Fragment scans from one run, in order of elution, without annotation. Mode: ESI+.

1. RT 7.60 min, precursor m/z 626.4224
211.1446=62;296.1982=100;297.1990=24;321.2333=18;324.2290=25;325.2176=69;
326.2215=24;381.2537=32;545.3993=52;626.4203=26

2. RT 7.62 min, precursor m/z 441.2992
187.0734=100;217.0930=52;221.1183=59;253.1198=48;265.1556=73;279.1384=44;
280.1851=70;299.1639=55;343.1726=73;343.2031=58

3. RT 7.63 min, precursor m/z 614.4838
211.1409=100;229.0965=48;270.1488=52;283.2126=48;296.1931=73;312.2477=42;
338.2404=47;381.2466=60;383.2323=49;415.2544=70

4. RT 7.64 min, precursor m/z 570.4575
234.1514=56;303.1812=56;308.1566=65;327.2133=52;354.2251=87;355.2260=66;
371.2311=100;372.2302=59;540.4323=50;567.3939=52

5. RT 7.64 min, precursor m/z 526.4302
229.1058=8;231.0860=9;239.1484=10;261.0873=10;301.2211=8;327.1975=11;
381.2357=10;396.2254=8;523.3493=9;526.4239=100

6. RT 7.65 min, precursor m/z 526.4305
177.1121=12;195.1192=11;221.1374=15;231.1174=10;239.1493=18;327.2013=27;
380.7318=12;381.2352=11;396.2258=10;526.4244=100

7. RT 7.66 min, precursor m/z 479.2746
245.0982=20;325.2140=34;341.1306=10;345.1583=10;353.2063=29;371.2185=96;
372.2240=15;464.2357=10;477.3136=9;479.2731=100

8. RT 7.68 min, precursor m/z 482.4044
239.1436=25;257.1182=17;270.2155=18;283.1769=27;371.2190=30;372.2223=25;
464.2384=100;465.2423=26;479.2700=50;480.2720=36

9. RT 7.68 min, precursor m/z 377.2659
245.0926=53;248.1041=58;250.0723=56;251.1747=53;252.1915=63;275.1022=71;
294.1838=82;300.0510=100;362.1614=50;377.2609=55

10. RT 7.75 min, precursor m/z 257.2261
175.1431=26;185.1314=36;187.1478=100;199.1060=27;201.1272=18;201.1620=68;
213.1598=17;214.1662=16;255.2089=18;257.2279=63

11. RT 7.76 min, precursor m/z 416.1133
167.9920=100;215.0835=44;228.0919=40;229.0998=77;230.1050=34;231.1128=25;
247.1138=58;248.1113=23;265.1617=26;395.2040=23

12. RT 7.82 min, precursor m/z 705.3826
307.2021=1;311.2538=1;402.3344=3;419.1965=2;422.2147=1;424.3195=3;
425.3158=1;561.4907=1;625.3234=3;705.3814=100

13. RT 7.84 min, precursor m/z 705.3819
307.2030=5;311.2906=4;324.2963=3;383.2253=4;400.3176=5;423.2920=3;
424.3206=47;425.3187=6;625.3088=4;705.3817=100

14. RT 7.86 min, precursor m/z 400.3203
183.1164=84;197.1307=53;199.1463=40;210.1881=41;239.1767=36;317.1331=35;
359.2043=32;384.3250=28;398.2962=40;398.3790=100

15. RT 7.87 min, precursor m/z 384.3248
189.1637=9;190.1660=8;257.2233=31;259.2409=41;260.2423=18;265.2523=8;
282.2762=9;364.3580=100;365.3602=45;382.3466=16

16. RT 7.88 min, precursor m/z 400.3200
181.0996=14;183.1196=19;190.0474=11;221.1336=22;273.2176=27;316.2239=16;
359.2367=23;398.3026=15;398.3762=51;400.3173=100

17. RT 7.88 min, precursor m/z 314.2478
173.0984=5;183.1159=7;187.1525=4;189.1131=11;190.1241=6;197.1314=4;
287.1911=4;295.1747=4;296.1840=4;314.2492=100

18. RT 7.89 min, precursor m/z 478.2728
217.0994=100;229.1035=21;245.0938=56;246.1016=23;263.1066=58;331.1496=17;
341.1337=57;342.1320=42;359.1422=56;360.1487=24

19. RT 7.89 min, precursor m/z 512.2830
324.1938=34;324.6916=11;387.7428=96;388.2437=52;388.7462=21;407.2567=37;
480.8050=26;481.3092=13;481.8138=13;512.2825=100

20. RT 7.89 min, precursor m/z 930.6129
177.1088=13;211.1105=19;233.1983=14;237.1259=12;255.1394=19;323.2325=14;
367.2598=15;368.2676=14;653.3552=13;930.6144=100

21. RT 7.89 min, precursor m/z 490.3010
213.1968=35;270.1802=20;270.2168=100;271.2178=19;293.1884=20;311.2066=20;
341.1360=18;341.2158=18;368.2547=29;369.2866=55

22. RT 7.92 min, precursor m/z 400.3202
183.1150=14;197.1305=30;215.1421=75;239.1775=18;257.1883=100;258.1954=24;
284.1655=13;319.3126=10;398.3753=37;400.3169=74

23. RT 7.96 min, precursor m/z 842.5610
184.0729=17;211.1092=35;219.1746=70;237.1286=34;255.1383=41;259.2039=22;
277.2145=22;367.2622=44;497.2887=24;842.5609=100

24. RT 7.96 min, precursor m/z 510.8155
256.2634=53;324.1950=10;387.7420=100;388.2429=60;388.7456=14;396.7451=15;
471.7937=10;480.8055=74;481.3059=15;481.8117=9

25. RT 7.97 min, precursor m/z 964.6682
340.2559=28;355.1928=22;368.2496=100;467.3237=75;468.2815=27;468.3219=38;
524.3427=83;525.3499=23;603.3227=88;604.3381=26

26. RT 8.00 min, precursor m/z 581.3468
173.1317=100;174.1319=22;185.1335=27;203.0695=48;217.1208=39;221.0798=88;
222.0826=24;245.1163=79;263.1262=30;371.2253=22

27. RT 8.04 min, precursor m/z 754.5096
184.0735=39;211.1115=63;219.1741=98;237.1274=69;255.1372=59;277.2160=39;
323.2355=38;367.2641=100;371.2572=40;754.5086=72

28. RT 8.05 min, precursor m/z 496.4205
216.0914=45;217.1020=100;229.0983=42;233.0981=47;239.1444=53;245.0979=83;
247.1116=71;270.1297=41;279.1850=38;493.3426=38

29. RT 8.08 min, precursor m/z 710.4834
211.1106=47;219.1744=69;233.1901=29;237.1258=39;255.1365=87;277.2151=37;
367.2615=57;707.3993=100;708.3992=95;710.4824=65

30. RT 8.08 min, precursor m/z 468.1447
223.1124=9;253.1931=13;260.0180=15;287.1418=14;311.2945=38;364.0814=100;
365.0866=22;368.3525=57;369.3531=12;468.1443=79

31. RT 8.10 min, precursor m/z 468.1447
286.0370=8;287.1435=12;311.2941=31;328.3217=9;364.0820=100;365.0845=17;
368.3513=54;369.3561=17;390.0969=9;468.1446=75

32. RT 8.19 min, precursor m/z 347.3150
189.0835=36;203.0876=26;205.1026=23;219.1184=20;231.1144=32;245.1348=22;
259.2386=42;272.1415=100;335.1789=27;345.2963=20

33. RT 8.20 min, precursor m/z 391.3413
194.1038=38;209.1305=74;223.1451=55;234.1435=38;249.1630=73;250.1707=69;
251.0436=100;251.1751=41;261.1600=39;373.2888=48

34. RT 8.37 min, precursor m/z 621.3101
231.1157=2;271.2809=1;315.2316=5;339.2670=2;348.2845=1;433.1539=10;
434.1561=3;565.2463=14;566.2485=4;621.3104=100

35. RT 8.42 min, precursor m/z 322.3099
198.1873=41;200.1529=32;205.1914=31;223.2071=28;240.1376=100;240.2314=35;
241.1402=45;244.1686=70;290.1879=30;322.3074=56

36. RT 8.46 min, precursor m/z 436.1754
167.9936=60;183.1163=14;185.1325=45;211.1470=12;232.0238=19;251.1771=12;
416.1492=17;418.1646=100;419.1684=29;436.1752=31

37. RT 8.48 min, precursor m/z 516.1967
255.2076=16;256.2190=10;304.1194=6;359.3004=6;365.1870=100;366.1878=19;
475.3389=6;514.1215=6;514.3103=6;516.1976=61

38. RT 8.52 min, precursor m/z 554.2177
223.0629=8;239.1434=100;240.1451=18;299.0633=7;300.0553=6;316.0824=7;
355.0694=12;551.2571=6;552.2582=7;554.2178=17

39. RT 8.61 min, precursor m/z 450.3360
167.9898=42;193.1055=26;197.1357=31;199.1448=23;232.0245=24;263.1768=29;
430.1663=100;431.1775=24;432.1733=30;433.1721=20

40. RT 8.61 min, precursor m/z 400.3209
200.1032=27;216.0934=34;233.1916=56;260.0208=100;297.1770=34;314.2108=27;
341.2856=31;398.2528=36;398.3751=33;400.3251=38

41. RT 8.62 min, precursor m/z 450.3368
167.9935=64;183.1189=27;197.1301=55;199.1480=45;265.1936=23;295.2043=22;
430.1685=100;431.1689=36;432.1779=61;448.3948=41

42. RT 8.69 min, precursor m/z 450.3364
167.9939=91;193.1005=27;197.1343=57;199.1481=54;215.1425=48;221.0729=53;
257.1891=57;430.1668=40;432.1794=100;448.3849=41

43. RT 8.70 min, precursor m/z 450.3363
167.9940=65;197.1352=14;199.1483=58;215.1421=13;221.0747=16;257.1919=23;
265.1947=16;430.1641=25;432.1816=100;433.1819=24

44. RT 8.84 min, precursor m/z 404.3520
189.1599=71;190.1642=46;193.0985=43;201.1655=52;217.1909=41;320.1955=47;
354.3213=58;402.2813=54;402.4079=92;404.3475=100

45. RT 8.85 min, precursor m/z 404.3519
236.0568=67;236.1555=45;264.2607=38;280.2673=37;280.2979=37;334.3091=34;
384.3344=54;402.2881=84;402.4089=55;404.3495=100

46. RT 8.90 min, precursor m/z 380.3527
193.1931=48;199.9661=88;203.1823=100;205.1920=52;221.2267=80;254.1922=60;
263.2391=92;329.3251=75;362.1939=60;378.2859=76

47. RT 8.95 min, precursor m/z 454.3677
169.9901=65;215.1410=46;257.1954=43;258.1909=58;291.1971=100;384.3248=63;
434.1849=88;452.3196=43;452.4248=68;454.3668=71

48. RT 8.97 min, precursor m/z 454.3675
183.1179=30;215.1410=69;257.1911=35;289.1854=29;291.2000=55;384.3270=27;
434.1798=71;451.3218=27;452.4263=59;454.3656=100

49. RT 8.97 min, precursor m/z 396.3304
211.1487=24;245.2301=19;251.1824=28;263.2354=17;280.2601=16;297.2242=25;
362.3406=100;363.3405=30;394.3163=25;396.3263=19

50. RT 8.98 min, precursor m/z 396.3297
185.1339=10;199.1473=12;221.2255=14;245.2239=17;251.1761=11;263.2372=17;
297.2205=12;362.3412=100;363.3429=16;394.3179=17

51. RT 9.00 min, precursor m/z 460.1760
189.1282=32;237.1271=100;238.1307=16;291.2064=8;292.2041=7;300.0505=8;
404.1123=66;405.1110=13;444.1807=17;460.1758=14

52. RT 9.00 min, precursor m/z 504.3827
193.1029=20;225.0450=29;251.0458=100;252.0485=26;257.0214=29;257.1877=51;
258.0272=93;297.0538=34;340.1075=81;504.3818=21

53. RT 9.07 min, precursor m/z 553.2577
245.2242=54;263.2388=55;279.2188=38;298.2269=34;308.2961=31;311.2913=47;
312.3000=100;386.2769=79;551.3186=38;551.3598=45

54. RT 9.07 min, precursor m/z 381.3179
191.1835=12;205.1947=11;219.2139=6;259.2401=7;300.2258=6;304.2617=9;
329.3151=9;331.3289=7;379.2992=51;381.3160=100

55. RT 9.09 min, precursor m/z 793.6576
386.3396=9;387.3420=3;405.3185=3;408.3226=100;409.3263=26;410.3328=4;
426.3337=33;427.3381=11

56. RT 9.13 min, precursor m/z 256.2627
175.1254=9;200.2062=5;201.1131=9;201.1392=11;246.0565=4;256.2610=100

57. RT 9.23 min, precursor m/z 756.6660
364.3574=32;365.3596=20;388.3557=34;389.3585=52;390.3634=17;391.3013=41;
393.3168=100;394.3212=25;395.3327=97;396.3360=16

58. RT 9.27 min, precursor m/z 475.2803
184.1749=6;198.1870=4;221.2250=5;224.1954=4;283.2740=3;308.2939=100;
309.2959=36;310.3049=3;362.2317=9;364.3552=12

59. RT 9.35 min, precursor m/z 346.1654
167.9936=48;168.9970=9;186.0322=7;208.0235=100;209.0280=9;210.0191=12;
234.0374=14;236.0428=8;344.2971=11;346.1670=32

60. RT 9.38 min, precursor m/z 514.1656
216.0934=40;217.0918=6;231.1166=100;232.1170=17;282.0385=21;348.3255=16;
440.1608=9;496.2320=15;497.2415=12;512.3469=8

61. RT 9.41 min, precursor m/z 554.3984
193.0994=100;207.1165=42;209.0932=32;215.1414=51;225.1246=91;257.1969=87;
258.1879=38;338.2656=31;355.2561=33;467.3843=36

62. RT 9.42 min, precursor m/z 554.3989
193.0999=68;197.1328=54;207.1143=31;215.1437=29;225.1271=28;239.1772=40;
257.1861=100;258.1924=38;355.2583=30;467.3783=46

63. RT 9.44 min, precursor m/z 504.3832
167.9950=11;221.0690=14;251.0462=100;252.0521=19;306.2767=13;321.1147=11;
336.2776=12;337.2706=11;377.1899=31;502.4436=12

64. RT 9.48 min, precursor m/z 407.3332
191.1810=10;203.1812=6;231.2119=5;233.2223=4;247.2347=4;355.3365=6;
357.3511=9;358.3508=5;405.3164=24;407.3342=100

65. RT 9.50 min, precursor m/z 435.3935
186.0920=11;194.1549=12;228.2338=33;264.2667=13;308.2935=53;310.3093=84;
353.3137=11;432.3467=14;433.3486=100;433.4467=20

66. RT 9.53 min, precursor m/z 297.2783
199.1546=19;217.1509=29;225.1682=20;227.1783=16;238.1639=27;253.1990=39;
268.2721=23;279.2180=20;294.2864=17;295.2851=100

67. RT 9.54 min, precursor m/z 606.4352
276.1582=37;304.1532=29;322.1647=100;323.1670=25;388.2820=10;434.2879=23;
435.2929=9;546.4123=10;547.4208=9;606.4304=17

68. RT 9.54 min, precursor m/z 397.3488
178.1631=8;191.1856=8;193.1895=9;203.1508=10;221.2233=10;233.2238=10;
251.1880=9;345.3511=33;395.3357=100;397.3471=75

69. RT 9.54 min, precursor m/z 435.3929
199.9630=22;205.1959=17;213.0051=14;228.2311=100;264.1428=14;274.2538=11;
308.2970=88;310.3111=98;433.3492=87;433.4464=11

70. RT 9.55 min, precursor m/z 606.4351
276.1580=42;277.1599=7;304.1536=24;322.1640=100;323.1678=20;434.2928=24;
435.2945=8;546.4147=11;547.4271=8;606.4355=7

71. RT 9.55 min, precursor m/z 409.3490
189.1631=6;203.1456=8;203.1783=8;217.1595=6;231.2083=5;284.2010=10;
287.2718=7;357.3535=10;407.3334=75;409.3497=100

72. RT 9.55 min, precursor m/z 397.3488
189.1288=8;233.1254=8;261.2538=8;289.2889=8;345.3462=12;368.3296=7;
377.3401=6;378.3182=6;395.3340=92;397.3498=100

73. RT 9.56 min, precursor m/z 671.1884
191.1438=3;296.2057=4;330.0980=3;338.3336=3;356.1152=4;390.3727=3;
504.2009=100;505.2066=30;506.2037=11;507.2066=6

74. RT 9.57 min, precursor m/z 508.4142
169.9891=27;257.1975=28;261.2196=62;306.2786=47;341.1281=28;392.3212=38;
426.3376=53;427.3640=23;505.3464=26;508.4147=100

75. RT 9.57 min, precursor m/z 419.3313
183.1161=9;185.1312=12;251.1807=17;252.1823=6;253.1869=7;369.3510=14;
371.3646=7;416.4200=7;417.3165=24;419.3329=100

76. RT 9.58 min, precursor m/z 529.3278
245.1326=4;245.2245=6;247.2064=9;263.2364=8;264.2338=3;280.2629=12;
362.3417=100;363.3442=28;474.2450=12;475.2588=3

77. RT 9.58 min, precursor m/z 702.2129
199.9644=36;223.0637=25;285.0099=25;299.0613=44;338.3407=46;341.0154=22;
355.0704=100;356.0682=35;359.0276=44;366.3713=27

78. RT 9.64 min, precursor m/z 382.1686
165.9780=3;166.9823=4;199.9657=100;200.9680=10;201.9599=15

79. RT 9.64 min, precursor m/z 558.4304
181.1011=22;183.1132=31;213.1630=27;239.1763=20;257.1919=44;394.3154=28;
488.3836=39;555.4231=28;556.4318=21;558.4317=100

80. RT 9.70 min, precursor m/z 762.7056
366.3719=20;367.3766=9;393.3886=9;395.3337=58;396.3265=100;397.3473=97;
398.3513=25;399.3633=26;498.3748=8;760.6086=9

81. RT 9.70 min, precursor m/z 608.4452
193.1011=99;205.1009=48;233.1287=43;257.1912=100;335.2653=44;336.3294=42;
366.3682=52;547.4378=41;605.4117=47;608.4455=96

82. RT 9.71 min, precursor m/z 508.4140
169.1005=16;179.0850=17;181.1016=34;195.1151=24;241.1964=21;257.1862=25;
395.2402=33;421.3444=17;438.3679=39;508.4166=100

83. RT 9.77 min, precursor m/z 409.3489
179.1766=6;189.1304=7;247.2404=10;284.2946=10;303.3016=6;357.3493=9;
359.3658=10;360.3694=8;407.3345=41;409.3479=100

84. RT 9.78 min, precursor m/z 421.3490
189.1601=5;191.1817=5;201.1619=4;203.1813=5;205.1953=5;245.2249=7;
369.3518=8;371.3649=16;419.3335=43;421.3493=100

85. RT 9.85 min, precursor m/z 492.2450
208.1718=5;245.2293=4;263.2383=5;280.2633=7;282.2780=8;362.3420=100;
363.3470=28;364.3543=42;365.3602=8;490.4423=5

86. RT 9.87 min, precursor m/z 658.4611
194.1026=41;239.1791=30;257.1908=37;281.1903=39;282.2780=100;300.2902=31;
376.3169=43;620.5926=30;638.6091=32;658.4615=92

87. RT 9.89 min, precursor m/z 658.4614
193.1032=35;205.1035=32;219.1150=34;257.1924=100;281.1883=46;300.2883=32;
376.3357=28;379.2429=29;655.4918=39;658.4581=45

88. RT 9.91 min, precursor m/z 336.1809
167.9952=6;169.9874=2;224.1271=2;256.2633=100;257.2679=7;334.3253=2

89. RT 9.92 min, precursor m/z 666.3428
189.1273=6;337.2146=5;351.2678=100;352.2727=27;356.1128=18;499.3589=12;
610.2812=9;611.2848=5;664.4724=5;666.3413=37

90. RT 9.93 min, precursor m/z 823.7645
256.2624=5;338.3410=46;339.3441=12;444.3824=100;445.3861=30;446.3907=5;
447.3649=3

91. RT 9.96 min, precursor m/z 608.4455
308.2942=11;383.1427=22;439.2019=100;442.1321=45;443.1375=31;495.2665=28;
605.3956=13;605.4348=10;606.3945=8;606.5901=9

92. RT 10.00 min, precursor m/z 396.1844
165.9778=3;166.9840=3;199.9657=100;200.9684=7;201.9633=11;312.3247=6;
313.3331=2;393.3187=3;394.3481=10

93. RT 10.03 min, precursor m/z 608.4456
257.1900=30;308.2937=19;310.3130=26;364.3544=15;409.2702=16;524.2427=16;
605.3931=100;606.3964=74;606.4610=16;608.4415=19

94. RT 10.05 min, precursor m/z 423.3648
191.1783=4;261.2597=5;275.2715=6;340.3589=5;371.3676=8;373.3877=8;
374.3839=4;420.3258=21;421.3424=56;423.3640=100

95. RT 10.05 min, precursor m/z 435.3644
191.1841=5;231.2070=6;246.1835=15;328.2643=20;329.2668=7;352.2646=8;
383.3675=4;385.3826=6;433.3501=30;435.3616=100

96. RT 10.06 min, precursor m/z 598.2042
173.1330=16;245.1105=25;296.2029=18;349.1383=54;431.2168=100;432.2223=26;
433.2144=24;595.3196=69;596.3281=82;596.4990=13

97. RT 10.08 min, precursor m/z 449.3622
191.1783=6;198.9578=8;201.1681=8;217.1948=9;337.2346=13;397.3985=6;
398.3894=7;399.3985=6;446.3524=12;447.3655=100

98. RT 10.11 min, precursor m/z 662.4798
193.1187=20;257.2273=100;258.2301=35;303.2297=70;364.3561=42;492.3370=21;
552.3520=47;601.4679=22;603.4566=14;660.4997=21

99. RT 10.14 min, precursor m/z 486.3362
247.2397=2;282.2832=3;284.2957=14;364.3575=28;420.4190=11;429.2653=2;
430.2740=11;431.2788=5;471.3160=3;486.3358=100

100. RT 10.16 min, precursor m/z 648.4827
286.1440=100;304.1547=71;322.1662=38;350.1613=27;360.2213=24;368.3874=29;
378.2280=72;379.2317=29;406.2231=36;434.2917=31

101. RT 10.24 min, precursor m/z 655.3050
245.2253=33;263.2357=66;276.1399=22;293.1891=40;294.1935=18;308.2945=17;
343.2067=18;386.2487=26;414.2449=100;415.2453=28

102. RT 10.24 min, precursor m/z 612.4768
183.1164=41;197.1354=50;257.1915=39;308.2901=43;445.2326=79;446.2252=36;
542.4337=56;609.4227=68;610.3580=100;610.4285=66

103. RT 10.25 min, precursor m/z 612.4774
183.1185=19;363.1510=20;374.2747=23;445.2388=100;446.2361=23;448.3766=21;
609.4301=64;610.3444=69;610.4436=45;612.4807=69

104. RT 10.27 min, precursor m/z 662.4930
193.1008=16;207.1099=7;215.0478=14;257.1880=23;362.3383=7;364.3525=7;
550.3718=10;592.4501=9;659.5778=7;662.4970=100

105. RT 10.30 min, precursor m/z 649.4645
211.0618=3;213.0780=10;279.2331=3;304.1537=4;535.3192=4;537.3402=15;
538.3416=6;589.4459=5;647.4508=33;649.4634=100

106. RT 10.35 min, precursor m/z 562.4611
181.1060=22;183.1173=40;209.1290=20;308.2927=48;310.3094=40;394.3405=19;
492.4130=63;493.4257=20;560.4460=25;562.4619=100

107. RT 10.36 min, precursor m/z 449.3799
191.1794=11;205.1943=8;219.2137=6;245.2225=5;261.2612=8;329.3264=7;
399.3972=11;447.3637=26;447.4684=6;449.3803=100

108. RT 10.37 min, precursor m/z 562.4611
197.1391=21;211.1578=20;241.1995=24;257.1920=42;308.1995=22;308.2940=96;
310.3069=25;393.3439=22;492.4267=49;562.4623=100

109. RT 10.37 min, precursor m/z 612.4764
205.1075=30;211.1537=42;310.3077=27;360.3278=29;542.4393=53;609.4309=57;
610.3519=34;610.4228=53;610.4595=32;612.4743=100

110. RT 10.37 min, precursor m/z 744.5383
308.1489=9;309.1519=4;572.3926=5;599.5010=8;600.5053=19;601.5106=6;
684.5164=14;685.5208=6;742.5192=10;744.5377=100

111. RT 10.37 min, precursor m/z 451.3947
205.1974=15;219.2114=11;234.2289=7;259.2460=10;315.3084=7;399.3924=6;
400.4043=13;401.4045=7;449.3770=55;451.3891=100

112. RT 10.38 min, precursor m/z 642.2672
191.0141=4;193.0493=8;211.0598=31;212.0619=3;245.2233=3;308.2946=100;
309.2982=17;475.2801=15;476.2821=7;639.4984=3

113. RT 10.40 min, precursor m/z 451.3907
179.1791=7;189.1628=6;269.1949=5;399.3940=6;400.4010=7;401.4178=9;
402.4124=6;448.3715=5;449.3800=30;451.3958=100

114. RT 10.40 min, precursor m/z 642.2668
191.0067=8;193.0470=11;211.0591=58;229.0706=13;247.0701=11;280.2626=12;
308.2945=100;309.2968=19;323.1814=7;475.2845=14

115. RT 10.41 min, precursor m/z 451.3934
191.1781=23;203.1812=9;205.1919=7;259.2112=9;273.2575=12;275.2693=21;
399.4053=9;448.3697=17;449.3836=80;451.3978=100

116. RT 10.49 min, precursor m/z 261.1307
184.0996=16;206.0963=14;221.9008=11;261.1283=100

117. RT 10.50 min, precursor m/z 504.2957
167.9935=100;168.9931=15;169.9886=11;175.1507=5;187.1495=5;245.2279=22;
263.2372=8;284.2921=7;338.2709=6;502.4015=6

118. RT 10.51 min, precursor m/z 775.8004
184.0776=6;284.2948=24;368.3882=100;369.3910=20;408.4193=53;409.4227=24;
704.6265=11;705.6220=6;717.5610=7;773.6036=7

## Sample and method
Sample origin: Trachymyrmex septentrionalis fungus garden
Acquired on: maXis
Material: fungus garden
Extract: dichloromethane/methanol
Method: C18 reversed phase, ESI, maXis Q-TOF
Study: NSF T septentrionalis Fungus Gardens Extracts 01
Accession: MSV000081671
